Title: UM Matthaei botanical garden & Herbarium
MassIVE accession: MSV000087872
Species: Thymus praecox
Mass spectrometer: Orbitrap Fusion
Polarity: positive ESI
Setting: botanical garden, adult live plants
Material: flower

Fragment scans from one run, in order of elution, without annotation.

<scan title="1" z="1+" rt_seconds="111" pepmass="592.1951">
<mz_array>134.0324 250.0794 365.0589 365.1048 574.2583</mz_array>
<intensity_array>43 91 5 100 3</intensity_array>
</scan>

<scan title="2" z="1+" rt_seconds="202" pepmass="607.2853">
<mz_array>100.1108 129.0542 135.0807 146.0598 159.1166 165.0912 175.1117 177.1271 179.1059 188.0703 193.1218 205.0966 223.1315 264.8145 334.7069 334.7455 445.1653 543.1765</mz_array>
<intensity_array>3 4 4 4 6 6 6 6 4 100 11 60 18 4 8 8 4 4</intensity_array>
</scan>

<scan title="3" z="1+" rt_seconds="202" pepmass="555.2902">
<mz_array>102.9269 136.1070 153.1270 188.0701 205.0964 297.9461 334.6854 334.7212 334.7797 423.0479 450.3012</mz_array>
<intensity_array>6 5 7 100 64 6 7 15 6 9 6</intensity_array>
</scan>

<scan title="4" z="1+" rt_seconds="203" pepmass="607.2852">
<mz_array>82.9425 112.8925 129.9048 143.9333 159.1161 175.1121 188.0703 205.0967 223.1323 228.0872 275.3090 310.0783 330.7268 334.6880 334.7249 394.7508 423.0057 550.0428</mz_array>
<intensity_array>3 3 4 4 4 5 100 56 18 5 3 4 3 6 9 4 4 4</intensity_array>
</scan>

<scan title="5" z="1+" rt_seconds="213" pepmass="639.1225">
<mz_array>213.1966 219.0176 237.0064 255.0161 261.0075 279.0179 297.0291 321.0291 334.6840 334.7259 339.0383 357.0491 380.0628 423.0305 477.0706</mz_array>
<intensity_array>5 9 4 7 6 8 6 9 7 8 100 46 4 3 30</intensity_array>
</scan>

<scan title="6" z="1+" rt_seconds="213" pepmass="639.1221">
<mz_array>201.0074 213.0044 219.0171 237.0066 237.0278 255.0170 279.0175 321.0278 339.0381 339.0788 357.0488 477.0690</mz_array>
<intensity_array>4 3 11 8 3 6 9 6 100 5 47 32</intensity_array>
</scan>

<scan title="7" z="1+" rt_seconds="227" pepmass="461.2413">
<mz_array>255.0906 273.1005 291.1112 333.0781</mz_array>
<intensity_array>7 100 16 8</intensity_array>
</scan>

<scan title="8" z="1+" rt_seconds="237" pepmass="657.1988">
<mz_array>96.9766 315.1042 365.0836 383.0939 657.1988</mz_array>
<intensity_array>3 100 72 45 99</intensity_array>
</scan>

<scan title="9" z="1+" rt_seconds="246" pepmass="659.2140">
<mz_array>120.1372 147.9919 317.1205 365.0848 383.0941 411.0686 659.2132</mz_array>
<intensity_array>4 4 63 83 46 5 100</intensity_array>
</scan>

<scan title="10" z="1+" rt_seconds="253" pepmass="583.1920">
<mz_array>301.1187 305.0633 421.1395 583.1922</mz_array>
<intensity_array>38 2 32 100</intensity_array>
</scan>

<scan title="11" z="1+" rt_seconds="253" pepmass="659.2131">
<mz_array>315.1022 316.1072 317.1201 365.0836 367.0893 383.0944 659.2139</mz_array>
<intensity_array>3 2 61 69 4 36 100</intensity_array>
</scan>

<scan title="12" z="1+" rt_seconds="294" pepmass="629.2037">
<mz_array>287.1096 365.0837 383.0941 629.2043</mz_array>
<intensity_array>25 100 54 91</intensity_array>
</scan>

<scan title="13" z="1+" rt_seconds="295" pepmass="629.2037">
<mz_array>287.1097 365.0836 383.0942 629.2043</mz_array>
<intensity_array>23 98 53 100</intensity_array>
</scan>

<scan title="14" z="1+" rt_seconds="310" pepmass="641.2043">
<mz_array>299.1095 365.0836 383.0942 641.2039</mz_array>
<intensity_array>27 100 53 82</intensity_array>
</scan>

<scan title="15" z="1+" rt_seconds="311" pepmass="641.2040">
<mz_array>299.1094 365.0834 383.0940 641.2037</mz_array>
<intensity_array>27 100 56 97</intensity_array>
</scan>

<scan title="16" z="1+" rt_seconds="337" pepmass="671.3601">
<mz_array>52.9404 137.0454 181.2290 331.0801 421.1329 423.0737 491.2960 493.3127 671.3607</mz_array>
<intensity_array>3 16 3 5 5 4 13 42 100</intensity_array>
</scan>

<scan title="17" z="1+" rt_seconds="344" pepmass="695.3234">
<mz_array>117.1266 292.3390 327.7820 334.6980 334.7319 497.2726 537.1971 670.4965 677.3091 695.3226</mz_array>
<intensity_array>5 6 6 6 10 7 9 6 11 100</intensity_array>
</scan>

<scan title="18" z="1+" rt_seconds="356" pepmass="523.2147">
<mz_array>203.0523 245.0624 271.0417 275.1591 289.0523 341.1205 353.1214 385.1097 397.1100 453.2452 479.1748 479.2260 523.2108</mz_array>
<intensity_array>3 15 3 4 100 4 12 8 48 10 3 8 51</intensity_array>
</scan>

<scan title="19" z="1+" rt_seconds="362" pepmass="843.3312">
<mz_array>81.0703 158.9966 173.0118 201.0067 219.0172 244.9975 277.0237 355.1420 373.1523 397.1528 415.1648 441.1427</mz_array>
<intensity_array>7 4 7 5 7 10 4 65 39 100 20 41</intensity_array>
</scan>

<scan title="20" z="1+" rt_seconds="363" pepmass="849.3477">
<mz_array>104.9925 183.0261 321.1667 343.1499 361.1586 403.1698 447.1591</mz_array>
<intensity_array>21 4 100 3 35 68 48</intensity_array>
</scan>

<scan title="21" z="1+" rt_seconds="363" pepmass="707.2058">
<mz_array>173.0120 191.0221 201.0068 219.0172 244.9963 261.0273 277.0218 305.0187 323.0286 355.1420 373.1528 397.1525 397.2049 407.0503 415.1624 441.1424</mz_array>
<intensity_array>9 5 6 6 13 4 3 4 5 59 32 100 5 5 13 43</intensity_array>
</scan>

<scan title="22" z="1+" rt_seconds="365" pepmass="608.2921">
<mz_array>97.0652 152.0565 259.1172 334.7218 334.7639 436.1462 454.1549 472.1675 520.5595 608.2929</mz_array>
<intensity_array>7 100 4 5 10 6 6 20 3 4</intensity_array>
</scan>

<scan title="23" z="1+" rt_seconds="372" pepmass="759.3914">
<mz_array>76.9217 184.0728 186.9652 198.1018 271.0422 273.8898 467.4116 511.3370 696.5463 715.4008 734.8208 738.0553 759.3911</mz_array>
<intensity_array>5 34 5 5 16 6 5 14 6 13 6 7 100</intensity_array>
</scan>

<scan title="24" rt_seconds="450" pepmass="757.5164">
<mz_array>107.0859 109.1014 121.1012 131.0852 135.1167 145.1012 147.1167 159.1167 184.0730 185.0768 261.2205 335.2575 351.2281 369.2416 461.2879 479.2994 721.5039 739.5117</mz_array>
<intensity_array>3 4 3 3 4 3 3 4 100 14 4 14 3 5 3 4 3 3</intensity_array>
</scan>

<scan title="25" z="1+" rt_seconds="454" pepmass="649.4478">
<mz_array>59.0499 131.1066 177.0881 193.1193 207.0986 223.1298 251.1245 253.1402 269.1716 283.1505 299.1822 369.2240</mz_array>
<intensity_array>3 5 94 38 56 100 3 58 8 4 8 7</intensity_array>
</scan>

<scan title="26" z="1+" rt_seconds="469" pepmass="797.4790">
<mz_array>341.2087 359.2186 401.2290 419.2396 737.4622 797.4780</mz_array>
<intensity_array>4 5 100 38 5 49</intensity_array>
</scan>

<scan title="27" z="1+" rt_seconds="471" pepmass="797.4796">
<mz_array>359.2189 401.2290 419.2397 737.4548 797.4774</mz_array>
<intensity_array>3 100 34 3 40</intensity_array>
</scan>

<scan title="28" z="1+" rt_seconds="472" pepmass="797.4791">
<mz_array>184.0729 359.2177 401.2291 419.2397 737.4612 797.4765</mz_array>
<intensity_array>3 4 100 36 3 41</intensity_array>
</scan>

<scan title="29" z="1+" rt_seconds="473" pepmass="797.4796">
<mz_array>341.2080 401.2290 419.2396 737.4537 797.4771</mz_array>
<intensity_array>4 100 33 3 40</intensity_array>
</scan>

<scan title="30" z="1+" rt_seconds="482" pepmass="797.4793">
<mz_array>401.2290 419.2393 737.4625 797.4758</mz_array>
<intensity_array>100 31 4 34</intensity_array>
</scan>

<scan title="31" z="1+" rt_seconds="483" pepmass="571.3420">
<mz_array>371.2552 423.2320 509.3052</mz_array>
<intensity_array>4 35 100</intensity_array>
</scan>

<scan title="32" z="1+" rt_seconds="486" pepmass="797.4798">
<mz_array>89.0601 133.0857 341.2081 401.2291 419.2400 797.4758</mz_array>
<intensity_array>6 4 3 100 28 32</intensity_array>
</scan>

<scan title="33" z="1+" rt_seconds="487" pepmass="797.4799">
<mz_array>359.2180 401.2291 419.2397 797.4751</mz_array>
<intensity_array>3 100 29 35</intensity_array>
</scan>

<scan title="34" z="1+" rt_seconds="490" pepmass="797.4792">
<mz_array>341.2096 359.2176 401.2292 419.2398 797.4745</mz_array>
<intensity_array>3 3 100 32 35</intensity_array>
</scan>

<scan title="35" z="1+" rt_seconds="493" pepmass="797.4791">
<mz_array>341.2085 401.2291 419.2397 797.4739</mz_array>
<intensity_array>4 100 34 42</intensity_array>
</scan>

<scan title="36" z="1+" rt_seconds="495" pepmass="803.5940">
<mz_array>81.0706 187.0362 639.5461 803.5914</mz_array>
<intensity_array>3 53 90 100</intensity_array>
</scan>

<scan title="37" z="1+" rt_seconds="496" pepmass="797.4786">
<mz_array>341.2079 359.2181 401.2293 419.2396 797.4754</mz_array>
<intensity_array>4 3 100 33 37</intensity_array>
</scan>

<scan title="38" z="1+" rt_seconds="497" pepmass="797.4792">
<mz_array>341.2093 401.2291 419.2397 797.4722</mz_array>
<intensity_array>3 100 29 34</intensity_array>
</scan>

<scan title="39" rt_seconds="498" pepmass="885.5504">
<mz_array>547.2330 579.2585 606.2457 607.2538 689.2429 767.2885 807.3199 857.5552 885.5451</mz_array>
<intensity_array>68 9 19 100 3 5 4 11 80</intensity_array>
</scan>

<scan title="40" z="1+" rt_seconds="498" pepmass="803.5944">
<mz_array>187.0363 639.5461 785.5851 803.5925</mz_array>
<intensity_array>52 84 3 100</intensity_array>
</scan>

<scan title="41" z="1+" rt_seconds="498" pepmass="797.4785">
<mz_array>341.2067 401.2292 419.2397 797.4733</mz_array>
<intensity_array>3 100 33 37</intensity_array>
</scan>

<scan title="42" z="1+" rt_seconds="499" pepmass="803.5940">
<mz_array>187.0363 639.5460 785.5831 803.5919</mz_array>
<intensity_array>51 85 3 100</intensity_array>
</scan>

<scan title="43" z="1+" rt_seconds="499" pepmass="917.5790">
<mz_array>480.2501 503.2438 521.2549 547.2356 551.2581 552.2689 565.2441 579.2596 580.2718 589.2445 606.2454 607.2549 621.2328 639.2806 799.5500 858.5642 885.5515 917.5701</mz_array>
<intensity_array>4 22 14 9 7 20 37 72 14 5 16 43 15 100 8 6 37 57</intensity_array>
</scan>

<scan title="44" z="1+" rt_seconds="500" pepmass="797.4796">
<mz_array>95.0860 341.2072 359.2174 401.2292 419.2397 797.4722</mz_array>
<intensity_array>3 4 3 100 35 40</intensity_array>
</scan>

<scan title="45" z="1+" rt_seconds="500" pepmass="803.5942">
<mz_array>184.0729 187.0362 639.5458 785.5842 803.5921</mz_array>
<intensity_array>3 53 86 3 100</intensity_array>
</scan>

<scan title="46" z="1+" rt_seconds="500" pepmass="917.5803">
<mz_array>480.2496 503.2437 520.2430 521.2534 547.2349 551.2526 552.2770 565.2443 579.2604 580.2651 606.2472 607.2537 621.2332 639.2812 799.5511 858.5509 885.5516 917.5737</mz_array>
<intensity_array>6 23 6 15 12 7 25 42 71 13 17 49 11 100 11 5 39 65</intensity_array>
</scan>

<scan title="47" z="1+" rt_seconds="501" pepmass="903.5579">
<mz_array>361.2345 503.2437 519.3646 521.2545 537.2490 538.2563 547.2318 565.2434 581.2761 593.2370 597.2702 606.2457 607.2531 624.2549 625.2640 829.4708 885.5496 903.5505</mz_array>
<intensity_array>22 18 13 10 39 40 10 43 17 5 7 10 33 13 100 5 16 82</intensity_array>
</scan>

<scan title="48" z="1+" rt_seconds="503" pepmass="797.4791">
<mz_array>95.0853 109.1008 341.2060 359.2152 401.2289 419.2394 797.4741</mz_array>
<intensity_array>3 3 3 3 100 33 44</intensity_array>
</scan>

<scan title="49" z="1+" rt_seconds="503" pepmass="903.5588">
<mz_array>253.1386 361.2336 503.2431 519.3658 521.2531 537.2488 538.2570 547.2323 565.2441 581.2750 593.2318 597.2668 606.2438 607.2529 624.2545 625.2640 885.5480 903.5529</mz_array>
<intensity_array>4 6 16 6 9 36 39 10 37 17 6 6 12 36 12 100 17 55</intensity_array>
</scan>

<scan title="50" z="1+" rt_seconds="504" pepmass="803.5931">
<mz_array>184.0733 187.0363 639.5464 803.5920</mz_array>
<intensity_array>3 55 90 100</intensity_array>
</scan>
